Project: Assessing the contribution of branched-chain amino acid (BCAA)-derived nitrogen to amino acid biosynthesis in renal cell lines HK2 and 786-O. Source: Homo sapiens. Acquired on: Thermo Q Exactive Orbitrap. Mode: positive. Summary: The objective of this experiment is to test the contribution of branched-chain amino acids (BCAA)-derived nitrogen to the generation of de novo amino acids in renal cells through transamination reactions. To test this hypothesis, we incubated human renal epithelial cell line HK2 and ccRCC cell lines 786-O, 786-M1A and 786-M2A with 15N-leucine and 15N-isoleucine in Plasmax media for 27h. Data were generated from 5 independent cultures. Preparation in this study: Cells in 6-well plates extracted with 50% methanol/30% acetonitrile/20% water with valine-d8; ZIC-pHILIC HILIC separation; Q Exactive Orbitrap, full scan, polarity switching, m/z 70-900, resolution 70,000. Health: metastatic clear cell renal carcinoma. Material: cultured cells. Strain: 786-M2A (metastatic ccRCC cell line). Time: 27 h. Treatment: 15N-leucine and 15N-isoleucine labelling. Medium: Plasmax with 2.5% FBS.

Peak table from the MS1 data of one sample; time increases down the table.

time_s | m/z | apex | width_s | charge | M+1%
348 | 538.162 | 1.3e5 | 26 | - | -
348 | 117.067 | 1.1e5 | 5 | - | -
348 | 126.128 | 8.9e4 | 14 | - | -
349 | 288.252 | 1.1e6 | 132 | 1 | 23
349 | 261.120 | 1.0e6 | 149 | 1 | 15
349 | 159.112 | 5.4e5 | 23 | - | -
349 | 126.132 | 4.4e5 | 14 | - | -
349 | 126.120 | 2.8e5 | 6 | - | -
349 | 365.271 | 2.5e5 | 19 | - | -
349 | 260.221 | 2.0e5 | 45 | - | -
349 | 126.098 | 2.0e5 | 11 | - | -
349 | 302.146 | 1.5e5 | 51 | - | -
349 | 404.299 | 1.5e5 | 23 | - | -
349 | 251.175 | 1.4e5 | 71 | - | -
349 | 224.127 | 1.4e5 | 16 | - | -
349 | 212.061 | 1.2e5 | 18 | - | -
349 | 212.081 | 1.2e5 | 8 | - | -
349 | 254.993 | 1.2e5 | 10 | - | -
349 | 96.080 | 1.1e5 | 14 | - | -
349 | 260.127 | 1.1e5 | 9 | - | -
349 | 425.364 | 1.0e5 | 14 | - | -
349 | 126.091 | 8.6e4 | 10 | - | -
350 | 356.217 | 9.8e5 | 18 | 1 | 18
350 | 452.136 | 3.4e5 | 20 | - | -
350 | 454.133 | 3.2e5 | 20 | - | -
350 | 118.090 | 3.0e5 | 19 | 1 | 16
350 | 232.190 | 2.8e5 | 123 | - | -
350 | 212.105 | 2.7e5 | 53 | - | -
350 | 89.071 | 1.7e5 | 98 | - | -
350 | 118.099 | 1.7e5 | 13 | - | -
350 | 215.094 | 1.6e5 | 32 | - | -
350 | 264.158 | 1.5e5 | 94 | - | -
350 | 247.166 | 1.4e5 | 88 | - | -
350 | 237.169 | 1.2e5 | 23 | - | -
350 | 366.283 | 1.2e5 | 11 | - | -
350 | 260.185 | 1.0e5 | 23 | - | -
350 | 158.096 | 1.0e5 | 10 | - | -
350 | 419.314 | 1.0e5 | 58 | - | -
350 | 183.101 | 9.9e4 | 9 | - | -
350 | 228.058 | 9.6e4 | 15 | - | -
350 | 252.179 | 9.2e4 | 8 | - | -
350 | 224.185 | 9.1e4 | 16 | - | -
351 | 79.124 | 2.3e5 | 21 | - | -
351 | 170.099 | 2.3e5 | 21 | - | -
351 | 118.089 | 2.3e5 | 21 | - | -
351 | 213.093 | 2.3e5 | 35 | - | -
351 | 412.349 | 2.1e5 | 21 | - | -
351 | 212.103 | 2.0e5 | 30 | - | -
351 | 342.201 | 1.8e5 | 28 | - | -
351 | 212.064 | 1.5e5 | 25 | - | -
351 | 212.127 | 1.5e5 | 15 | - | -
351 | 118.092 | 1.4e5 | 20 | - | -
351 | 337.223 | 1.2e5 | 20 | - | -
351 | 383.216 | 1.1e5 | 51 | - | -
351 | 118.121 | 9.6e4 | 9 | - | -
351 | 225.123 | 9.0e4 | 9 | - | -
351 | 172.152 | 9.0e4 | 44 | - | -
351 | 160.096 | 8.9e4 | 33 | - | -
351 | 105.042 | 8.5e4 | 75 | - | -
353 | 103.124 | 1.9e5 | 19 | - | -
353 | 438.303 | 1.4e5 | 6 | - | -
354 | 306.180 | 2.0e5 | 35 | - | -
354 | 292.035 | 1.3e5 | 23 | - | -
354 | 456.130 | 1.2e5 | 14 | - | -
354 | 126.145 | 1.1e5 | 14 | - | -
354 | 399.211 | 1.1e5 | 10 | - | -
354 | 244.117 | 1.0e5 | 10 | - | -
355 | 127.133 | 2.9e5 | 18 | - | -
355 | 211.169 | 8.5e4 | 9 | - | -
357 | 98.984 | 5.4e5 | 8 | - | -
357 | 316.284 | 3.1e5 | 35 | - | -
357 | 117.091 | 1.4e5 | 57 | - | -
357 | 204.113 | 1.4e5 | 13 | - | -
357 | 483.407 | 1.1e5 | 10 | - | -
358 | 141.113 | 1.2e6 | 68 | - | -
358 | 228.122 | 1.5e5 | 28 | - | -
358 | 237.195 | 1.0e5 | 66 | - | -
358 | 395.355 | 9.0e4 | 48 | - | -
358 | 270.147 | 8.7e4 | 18 | - | -
359 | 175.057 | 3.6e5 | 10 | - | -
359 | 126.123 | 2.3e5 | 8 | - | -
359 | 262.143 | 2.2e5 | 92 | - | -
359 | 126.152 | 1.7e5 | 10 | - | -
359 | 151.111 | 1.2e5 | 9 | - | -
359 | 250.987 | 1.2e5 | 89 | - | -
359 | 139.050 | 1.2e5 | 14 | - | -
359 | 261.159 | 1.2e5 | 16 | - | -
359 | 109.101 | 1.1e5 | 9 | - | -
359 | 177.112 | 9.0e4 | 4 | - | -
360 | 111.117 | 1.1e6 | 40 | - | -
360 | 88.075 | 7.0e5 | 19 | - | -
360 | 212.086 | 2.5e5 | 28 | - | -
360 | 218.110 | 1.1e5 | 10 | - | -
362 | 199.180 | 1.2e5 | 14 | - | -
362 | 220.169 | 9.7e4 | 10 | - | -
363 | 298.096 | 1.5e5 | 52 | - | -
363 | 95.024 | 1.2e5 | 20 | - | -
363 | 171.089 | 1.1e5 | 15 | - | -
364 | 185.128 | 1.4e5 | 6 | - | -
364 | 225.134 | 1.2e5 | 9 | - | -
364 | 335.906 | 1.2e5 | 10 | - | -
365 | 116.104 | 6.2e5 | 8 | - | -
367 | 506.346 | 2.1e5 | 25 | - | -
367 | 496.419 | 1.9e5 | 11 | - | -
367 | 80.049 | 1.2e5 | 16 | - | -
367 | 170.096 | 1.2e5 | 13 | - | -
367 | 273.040 | 1.2e5 | 11 | - | -
368 | 114.128 | 3.2e5 | 14 | - | -
368 | 117.062 | 2.8e5 | 8 | - | -
368 | 222.169 | 2.7e5 | 177 | - | -
368 | 108.080 | 1.5e5 | 104 | - | -
368 | 221.138 | 1.4e5 | 9 | - | -
369 | 142.159 | 1.1e6 | 14 | - | -
369 | 116.035 | 8.4e5 | 6 | - | -
369 | 442.070 | 7.9e5 | 26 | - | -
369 | 200.007 | 9.5e4 | 11 | - | -
370 | 100.075 | 3.8e5 | 126 | - | -
370 | 119.078 | 3.0e5 | 26 | - | -
370 | 192.074 | 2.5e5 | 9 | - | -
370 | 88.112 | 2.5e5 | 19 | - | -
370 | 125.107 | 1.8e5 | 8 | - | -
372 | 428.238 | 9.3e4 | 16 | - | -
373 | 244.094 | 9.2e5 | 45 | - | -
373 | 498.279 | 2.3e5 | 9 | - | -
373 | 253.969 | 9.5e4 | 14 | - | -
374 | 116.106 | 8.6e5 | 11 | - | -
374 | 98.984 | 4.9e5 | 14 | - | -
374 | 158.094 | 4.0e5 | 17 | - | -
375 | 117.063 | 4.8e5 | 12 | - | -
377 | 119.072 | 4.1e5 | 19 | - | -
377 | 250.050 | 3.4e5 | 17 | - | -
377 | 114.066 | 2.5e5 | 5 | - | -
378 | 333.055 | 4.6e5 | 5 | - | -
378 | 90.091 | 3.1e5 | 24 | - | -
378 | 154.026 | 2.5e5 | 22 | - | -
378 | 297.079 | 2.4e5 | 14 | - | -
378 | 117.033 | 1.9e5 | 26 | - | -
378 | 355.037 | 1.9e5 | 14 | - | -
378 | 114.128 | 1.1e5 | 7 | - | -
379 | 117.063 | 5.3e5 | 14 | - | -
379 | 117.053 | 2.8e5 | 20 | - | -
379 | 335.052 | 1.3e5 | 7 | - | -
380 | 116.086 | 1.1e6 | 14 | - | -
380 | 446.065 | 2.7e5 | 11 | - | -
380 | 82.052 | 2.5e5 | 6 | - | -
380 | 277.948 | 2.4e5 | 25 | - | -
380 | 272.024 | 1.3e5 | 19 | - | -
380 | 428.237 | 1.1e5 | 10 | - | -
382 | 444.067 | 7.3e5 | 27 | - | -
382 | 253.115 | 6.7e5 | 19 | - | -
382 | 232.130 | 4.0e5 | 14 | - | -
382 | 139.049 | 1.4e5 | 13 | - | -
382 | 292.035 | 1.1e5 | 10 | - | -
383 | 160.034 | 1.2e6 | 25 | - | -
383 | 328.153 | 4.3e5 | 20 | - | -
383 | 214.098 | 2.7e5 | 10 | - | -
383 | 193.094 | 2.3e5 | 7 | - | -
384 | 275.951 | 2.9e5 | 7 | - | -
384 | 117.055 | 2.9e5 | 24 | - | -
384 | 207.158 | 2.3e5 | 6 | - | -
385 | 355.205 | 2.6e5 | 22 | - | -
385 | 282.119 | 2.6e5 | 14 | - | -
385 | 217.992 | 2.5e5 | 10 | - | -
385 | 108.080 | 1.9e5 | 30 | - | -
387 | 88.075 | 6.5e5 | 24 | - | -
387 | 98.984 | 6.0e5 | 9 | - | -
387 | 80.948 | 3.5e5 | 18 | - | -
387 | 253.179 | 2.6e5 | 9 | - | -
387 | 570.456 | 2.2e5 | 14 | - | -
387 | 462.145 | 1.2e5 | 10 | - | -
387 | 260.221 | 1.1e5 | 18 | - | -
387 | 439.381 | 9.3e4 | 14 | - | -
387 | 101.107 | 8.7e4 | 20 | - | -
388 | 332.184 | 3.8e5 | 30 | - | -
389 | 116.038 | 4.8e5 | 19 | - | -
389 | 98.060 | 2.4e5 | 28 | - | -
389 | 125.090 | 2.0e5 | 23 | - | -
389 | 123.055 | 2.0e5 | 14 | - | -
389 | 125.070 | 1.9e5 | 9 | - | -
389 | 236.112 | 1.9e5 | 34 | - | -
389 | 247.166 | 1.1e5 | 11 | - | -
390 | 212.084 | 2.6e5 | 42 | - | -
390 | 332.004 | 2.4e5 | 27 | - | -
390 | 113.107 | 2.0e5 | 15 | - | -
390 | 304.299 | 1.9e5 | 8 | - | -
390 | 242.157 | 1.8e5 | 8 | - | -
390 | 128.070 | 1.6e5 | 11 | - | -
392 | 111.117 | 9.5e5 | 5 | - | -
392 | 98.984 | 6.5e5 | 19 | - | -
392 | 276.195 | 4.6e5 | 18 | - | -
392 | 540.445 | 2.0e5 | 5 | - | -
392 | 117.081 | 1.9e5 | 14 | - | -
392 | 105.074 | 1.4e5 | 10 | - | -
393 | 240.141 | 5.5e5 | 23 | - | -
393 | 174.991 | 2.1e5 | 15 | - | -
393 | 198.185 | 1.8e5 | 21 | - | -
393 | 306.180 | 1.7e5 | 8 | - | -
393 | 165.113 | 1.6e5 | 16 | - | -
393 | 82.945 | 1.5e5 | 15 | - | -
393 | 225.122 | 1.5e5 | 8 | - | -
